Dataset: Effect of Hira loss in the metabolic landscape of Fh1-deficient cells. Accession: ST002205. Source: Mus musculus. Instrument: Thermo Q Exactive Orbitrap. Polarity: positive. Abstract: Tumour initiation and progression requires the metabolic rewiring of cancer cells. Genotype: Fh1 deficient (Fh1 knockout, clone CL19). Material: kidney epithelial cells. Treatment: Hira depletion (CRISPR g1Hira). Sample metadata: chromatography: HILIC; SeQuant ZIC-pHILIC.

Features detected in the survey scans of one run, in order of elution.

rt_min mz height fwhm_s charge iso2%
3.99 759.571 4.0e5 5 - -
3.99 421.199 4.0e5 13 - -
3.99 261.144 3.4e5 6 - -
3.99 371.236 2.9e5 18 - -
3.99 359.217 2.6e5 6 - -
3.99 459.105 2.0e5 13 - -
4.01 204.112 6.8e5 9 - -
4.01 106.086 2.6e5 8 - -
4.01 229.126 2.2e5 15 - -
4.03 132.112 3.0e5 14 - -
4.03 537.317 1.9e5 13 - -
4.05 188.111 3.1e5 21 - -
4.05 410.183 2.9e5 8 - -
4.05 205.120 2.7e5 13 - -
4.05 178.122 2.6e5 13 - -
4.07 452.166 4.7e5 12 - -
4.07 184.060 4.0e5 10 - -
4.07 202.071 3.9e5 8 - -
4.07 158.154 3.4e5 9 - -
4.07 156.102 2.8e5 6 - -
4.07 210.079 2.8e5 14 - -
4.07 85.028 2.2e5 12 - -
4.09 79.021 2.2e6 36 - -
4.09 84.044 5.3e5 9 - -
4.09 98.983 4.4e5 33 - -
4.09 210.113 2.8e5 5 - -
4.09 172.110 2.1e5 27 - -
4.09 126.103 1.9e5 15 - -
4.11 118.081 2.2e6 7 - -
4.11 217.118 8.5e5 19 - -
4.11 118.079 7.6e5 17 - -
4.11 209.092 6.2e5 14 - -
4.11 405.199 4.3e5 12 - -
4.11 118.078 4.1e5 5 - -
4.11 191.102 3.5e5 7 - -
4.11 758.220 3.4e5 6 - -
4.11 243.149 2.8e5 10 - -
4.11 392.287 2.7e5 5 - -
4.11 374.062 2.7e5 8 - -
4.11 145.049 2.3e5 6 - -
4.11 208.127 2.2e5 8 - -
4.11 284.196 2.1e5 9 - -
4.11 201.087 2.1e5 24 - -
4.11 117.091 2.1e5 17 - -
4.13 120.102 8.7e5 9 - -
4.13 116.071 4.5e5 10 - -
4.13 120.065 4.4e5 44 - -
4.13 288.144 4.2e5 18 - -
4.13 372.065 2.8e5 8 - -
4.13 486.280 2.5e5 12 - -
4.15 98.983 3.0e5 13 - -
4.15 221.138 2.4e5 16 - -
4.17 216.098 1.2e6 10 - -
4.17 158.117 3.1e5 12 - -
4.17 96.064 3.0e5 13 - -
4.17 212.117 2.5e5 9 - -
4.19 428.275 6.5e5 14 1 -
4.19 141.066 6.1e5 13 - -
4.19 285.180 3.2e5 14 - -
4.19 414.259 3.2e5 6 - -
4.19 407.205 2.5e5 12 - -
4.19 235.154 2.5e5 9 - -
4.21 118.092 1.8e6 13 - -
4.21 211.108 2.2e5 6 - -
4.22 515.315 1.3e6 22 - -
4.22 402.211 3.4e5 6 - -
4.24 338.160 4.7e5 9 - -
4.24 135.101 3.3e5 8 - -
4.26 235.165 2.2e6 12 1 -
4.26 243.133 2.1e5 50 - -
4.30 132.109 7.2e5 14 - -
4.30 505.221 6.7e5 23 1 -
4.30 396.168 6.5e5 30 - -
4.30 288.191 5.1e5 12 - -
4.30 176.139 4.9e5 18 - -
4.30 462.096 4.1e5 9 - -
4.30 339.620 3.7e5 9 - -
4.30 519.290 2.0e5 19 - -
4.32 132.097 2.0e6 14 - -
4.32 134.106 1.1e6 13 - -
4.32 172.060 6.2e5 15 - -
4.32 320.181 6.0e5 14 - -
4.32 371.217 5.9e5 18 - -
4.32 118.097 5.4e5 11 - -
4.32 115.075 3.9e5 7 - -
4.32 535.301 3.2e5 10 - -
4.34 370.233 1.4e6 21 - -
4.34 458.102 8.6e5 39 - -
4.34 444.270 4.2e5 12 - -
4.34 132.110 3.9e5 13 - -
4.34 193.095 3.5e5 16 - -
4.34 89.071 3.1e5 13 - -
4.36 132.106 1.7e6 9 - -
4.36 88.076 1.2e6 7 - -
4.36 211.069 6.6e5 18 - -
4.36 420.168 3.3e5 7 - -
4.38 80.049 3.0e5 14 - -
4.40 359.217 2.8e5 14 - -
4.40 366.187 2.5e5 7 - -
4.44 104.053 2.1e6 6 - -
4.44 733.556 2.1e5 8 - -
4.44 212.060 2.0e5 14 - -
4.46 88.076 1.5e6 6 - -
4.46 248.149 1.4e6 14 - -
4.46 684.201 4.5e5 168 - -
4.46 148.060 3.4e5 10 - -
4.46 144.065 2.7e5 5 - -
4.46 129.102 2.6e5 9 - -
4.46 269.088 2.5e5 10 - -
4.46 381.177 2.0e5 7 - -
4.48 212.081 8.8e5 142 - -
4.50 134.035 1.2e6 6 - -
4.50 164.092 5.8e5 19 - -
4.50 137.046 3.3e5 14 - -
4.52 135.027 1.3e6 6 - -
4.52 150.051 1.0e6 10 - -
4.52 759.220 2.5e5 6 - -
4.52 284.196 2.2e5 8 - -
4.52 172.133 2.0e5 13 - -
4.54 175.071 2.5e5 9 - -
4.54 244.094 2.5e5 34 - -
4.54 227.114 2.3e5 15 - -
4.56 90.091 2.4e6 29 - -
4.56 79.021 2.4e6 20 - -
4.56 88.076 2.4e6 16 - -
4.56 102.055 1.5e6 14 - -
4.56 102.128 1.0e6 63 - -
4.56 113.071 7.1e5 77 - -
4.56 97.040 6.5e5 76 - -
4.56 88.112 4.9e5 9 - -
4.56 446.167 4.6e5 41 - -
4.56 478.055 4.6e5 14 - -
4.56 109.076 3.7e5 57 - -
4.56 148.043 3.6e5 12 - -
4.56 214.253 2.5e5 5 - -
4.56 352.142 2.0e5 8 - -
4.58 532.268 1.4e6 14 - -
4.58 212.112 4.1e5 49 - -
4.58 87.026 3.6e5 16 - -
4.58 194.048 3.5e5 22 - -
4.58 389.173 3.0e5 8 - -
4.58 134.031 2.9e5 14 - -
4.58 388.189 2.4e5 8 - -
4.58 212.068 2.1e5 10 - -
4.59 476.059 4.4e5 15 - -
4.59 270.148 4.2e5 16 - -
4.59 212.118 3.5e5 20 - -
4.59 166.053 2.8e5 13 - -
4.59 205.037 2.3e5 18 - -
4.61 150.065 1.3e6 12 - -
4.61 150.053 9.8e5 10 - -
4.61 191.085 6.8e5 13 - -
4.61 231.124 5.2e5 171 - -
4.61 94.065 2.1e5 25 - -
4.61 210.079 2.0e5 9 - -
4.63 151.055 5.6e5 15 - -
4.63 98.984 4.0e5 26 - -
4.63 533.271 3.8e5 15 - -
4.63 205.082 3.5e5 20 - -
4.63 105.037 2.6e5 9 - -
4.63 249.185 2.4e5 77 - -
4.63 142.097 2.3e5 15 - -
4.67 213.123 9.7e5 120 - -
4.69 382.200 1.3e6 105 - -
4.69 320.145 4.9e5 23 - -
4.71 424.186 8.2e5 84 - -
4.71 212.115 2.9e5 29 - -
4.71 98.071 2.4e5 11 - -
4.73 300.201 2.1e5 8 - -
4.75 206.140 2.4e5 5 - -
4.77 138.055 4.9e5 22 - -
4.77 119.016 3.1e5 15 - -
4.77 328.201 2.0e5 8 - -
4.79 88.076 1.7e6 13 - -
4.79 188.175 4.9e5 92 - -
4.79 98.984 4.4e5 12 - -
4.79 205.107 3.1e5 13 - -
4.79 285.180 3.0e5 67 - -
4.79 246.133 2.8e5 55 - -
4.79 212.074 2.4e5 36 - -
4.81 139.050 1.9e6 13 - -
4.81 186.222 7.7e5 193 - -
4.81 271.165 2.5e5 50 - -
4.83 168.113 3.6e5 150 - -
4.85 425.177 4.2e5 70 - -
4.85 188.092 2.6e5 22 - -
4.85 405.172 2.2e5 49 - -
4.85 243.137 2.1e5 13 - -
4.87 146.060 6.4e5 18 - -
4.87 170.117 4.3e5 25 - -
4.87 132.081 4.0e5 16 - -
4.87 372.065 3.7e5 48 - -
4.87 243.149 2.3e5 59 - -
4.89 409.187 3.0e5 13 - -
4.89 246.124 2.5e5 15 - -
4.89 206.094 2.3e5 14 - -
4.91 159.092 6.6e5 16 - -
4.91 118.065 4.4e5 22 - -
4.91 374.062 3.7e5 53 - -
4.91 205.087 3.2e5 16 - -
4.91 151.087 2.5e5 54 - -
4.91 180.086 2.2e5 16 - -
4.91 212.062 2.0e5 5 - -
4.93 144.081 3.7e5 18 - -
4.93 587.307 2.8e5 15 - -
4.95 199.105 6.6e5 13 - -
4.96 265.165 3.0e5 16 - -
4.98 414.259 4.8e5 60 - -
4.98 486.280 3.5e5 57 - -
4.98 258.108 3.0e5 18 - -
4.98 758.220 2.6e5 48 - -
4.98 224.112 2.3e5 16 - -
4.98 388.253 2.3e5 42 - -
4.98 447.160 2.1e5 27 - -
4.98 366.210 2.0e5 5 - -
5.00 98.984 4.3e5 35 - -
5.00 157.061 3.8e5 20 - -
5.00 124.059 3.2e5 46 - -
5.00 429.278 2.0e5 20 - -
5.02 228.097 4.0e5 20 - -
5.04 79.021 2.3e6 15 - -
5.04 74.097 1.4e6 135 - -
5.04 332.185 4.4e5 71 - -
5.04 226.107 4.1e5 106 - -
5.04 136.087 3.0e5 67 - -
5.06 188.958 4.5e5 106 - -
5.06 99.055 2.9e5 56 - -
5.06 126.066 2.2e5 27 - -
5.06 149.117 2.0e5 11 - -
5.06 202.108 2.0e5 25 - -
5.08 199.180 2.4e5 19 - -
5.08 284.196 2.2e5 33 - -
5.08 183.101 2.0e5 29 - -
5.10 90.091 1.9e6 23 - -
5.10 88.076 1.9e6 29 - -
5.10 74.060 5.3e5 155 - -
5.12 315.158 2.3e6 52 1 -
5.12 190.957 4.7e5 53 - -
5.12 204.134 4.0e5 28 - -
5.12 140.011 3.8e5 53 - -
5.12 275.103 3.0e5 61 - -
5.12 358.050 2.3e5 36 - -
5.12 294.133 2.2e5 59 - -
5.12 154.086 2.0e5 32 - -
5.14 455.180 7.0e5 14 1 -
5.14 144.085 4.7e5 146 - -
5.14 129.102 4.5e5 25 - -
5.14 218.102 2.5e5 34 - -
5.16 151.096 4.6e5 143 - -
5.16 405.199 4.4e5 67 - -
5.16 177.054 4.0e5 61 - -
5.16 136.062 3.3e5 62 - -
5.16 165.102 2.5e5 45 - -
5.16 245.149 2.2e5 35 - -
5.16 92.071 2.0e5 20 - -
5.18 112.050 4.7e5 14 - -
5.18 185.092 3.3e5 57 - -
5.20 146.980 1.1e6 81 - -
5.22 182.048 3.0e5 21 - -
5.24 205.118 2.0e5 18 - -
5.28 148.097 1.9e6 22 - -
5.28 204.087 3.4e5 29 - -
5.28 258.153 2.6e5 46 - -
5.30 359.184 2.4e5 15 - -
5.30 424.363 2.0e5 19 - -
5.34 161.092 2.7e5 21 - -
5.34 156.077 2.1e5 56 - -
5.36 212.112 4.0e5 13 - -
5.36 227.114 2.4e5 21 - -
5.38 157.170 5.5e5 151 - -
5.38 331.201 3.1e5 70 - -
5.38 118.080 3.0e5 26 - -
5.38 126.103 2.8e5 63 - -
5.38 200.173 2.5e5 47 - -
5.38 212.128 2.0e5 25 - -
5.39 130.159 1.1e6 16 - -
5.41 212.078 4.2e5 56 - -
5.41 377.194 2.2e5 14 - -
5.45 118.081 7.8e5 6 - -
5.45 203.139 5.3e5 14 - -
5.45 332.005 3.9e5 62 - -
5.45 127.086 3.1e5 54 - -
5.45 208.108 2.3e5 16 - -
5.45 420.168 2.2e5 21 - -
5.47 329.173 1.6e6 25 - -
5.47 198.112 3.1e5 28 - -
5.47 228.195 2.9e5 8 - -
5.47 448.081 2.9e5 13 - -
5.47 383.204 2.7e5 15 - -
5.49 116.071 1.2e6 7 - -
5.49 166.072 8.2e5 16 - -
5.49 261.144 2.9e5 5 - -
5.49 160.116 2.2e5 10 - -
5.49 224.112 2.2e5 11 - -
5.51 126.055 5.9e5 154 - -
5.51 212.074 3.1e5 35 - -
5.51 95.024 1.9e5 7 - -
5.53 444.086 8.7e5 22 - -
5.53 195.088 7.2e5 58 - -
5.53 357.201 6.5e5 25 - -
5.53 270.148 5.9e5 21 - -
5.53 98.984 3.8e5 15 - -
5.53 318.154 2.8e5 25 - -
5.53 120.093 2.2e5 17 - -
5.53 406.188 2.1e5 20 - -
5.53 119.092 2.0e5 15 - -
5.55 280.121 5.5e5 28 - -
5.55 144.102 3.4e5 12 - -
5.55 80.049 3.3e5 13 - -
5.55 220.182 2.3e5 18 - -
5.55 436.199 2.3e5 6 - -
5.55 407.205 2.0e5 9 - -
5.57 422.184 8.0e5 26 - -
5.57 615.260 2.7e5 21 - -
5.57 330.177 2.7e5 15 - -
5.57 244.133 2.2e5 22 - -
5.59 356.217 8.9e5 19 - -
5.59 505.221 6.8e5 23 - -
5.59 336.147 5.4e5 32 - -
5.59 196.080 5.0e5 50 - -
5.59 212.111 4.4e5 17 - -
5.59 758.567 2.8e5 20 - -
5.59 760.582 2.8e5 20 - -
5.59 358.233 2.1e5 7 - -
5.59 193.095 2.0e5 14 - -
5.59 392.191 2.0e5 13 - -
5.61 125.130 2.2e6 10 - -
5.61 228.123 1.1e6 29 1 -
5.61 380.173 9.0e5 30 - -
5.61 446.083 7.4e5 26 - -
5.61 396.168 7.1e5 28 1 -
5.61 119.083 6.2e5 17 - -
5.61 126.131 5.8e5 6 - -
5.61 103.125 2.0e5 10 - -
5.63 96.081 5.0e5 19 - -
5.63 79.125 4.4e5 17 - -
5.63 421.200 4.2e5 21 1 -
5.63 430.254 3.8e5 16 - -
5.63 538.163 2.9e5 30 - -
5.63 470.285 2.6e5 13 - -
5.65 167.163 1.6e6 21 - -
5.65 130.086 1.5e6 21 - -
5.65 501.299 8.9e5 22 - -
5.65 337.224 8.6e5 21 - -
5.65 506.205 8.4e5 20 - -
5.65 452.137 4.0e5 16 - -
5.65 388.196 4.0e5 32 - -
5.65 210.113 2.7e5 17 - -
5.65 227.139 2.4e5 28 - -
5.65 302.138 2.2e5 7 - -
5.65 419.184 2.2e5 6 - -
5.65 118.096 2.2e5 13 - -
5.65 506.223 2.1e5 6 - -
5.65 370.185 2.1e5 21 - -
5.65 357.220 2.0e5 14 - -
5.65 205.037 2.0e5 7 - -
5.67 212.087 2.0e6 37 - -
5.67 508.346 1.5e6 20 1 -
5.67 118.083 1.0e6 5 - -
5.67 297.159 5.4e5 63 - -
5.67 394.188 4.9e5 40 1 -
5.67 364.267 4.5e5 15 - -
5.67 454.134 3.3e5 22 - -
5.67 410.183 3.1e5 20 - -
5.67 339.620 2.8e5 7 - -
5.67 253.179 2.8e5 9 - -
5.67 445.090 2.5e5 7 - -
5.67 225.123 2.2e5 40 - -
5.67 240.170 2.2e5 16 - -
5.67 320.170 2.1e5 8 - -
5.67 759.221 2.1e5 23 - -
5.67 352.142 2.1e5 23 - -
5.69 438.178 6.5e5 23 - -
5.69 212.078 3.8e5 33 - -
5.69 365.252 2.6e5 16 - -
5.69 299.160 2.6e5 34 - -
5.69 224.128 2.3e5 13 - -
5.69 127.050 2.3e5 21 - -
5.71 126.141 5.5e5 19 - -
5.71 732.552 2.6e5 19 - -
5.73 344.170 2.2e5 15 - -
5.74 147.076 4.1e5 19 - -
5.74 127.133 3.5e5 19 - -
5.74 578.273 2.1e5 16 - -
5.80 244.094 1.8e6 26 - -
5.80 82.053 8.1e5 167 - -
5.80 384.179 6.3e5 27 - -
5.80 112.076 2.6e5 27 - -
5.80 128.082 2.3e5 9 - -
5.80 117.066 2.1e5 8 - -
5.80 155.081 2.0e5 18 - -
5.80 187.096 2.0e5 13 - -
5.82 173.092 2.4e6 28 1 -
5.82 88.076 1.9e6 32 - -
5.82 98.983 3.9e5 8 - -
5.82 116.065 3.8e5 13 - -
5.82 145.097 2.3e5 13 - -
5.82 208.108 2.3e5 8 - -
5.82 326.159 2.0e5 11 - -
5.84 70.065 1.4e6 6 - -
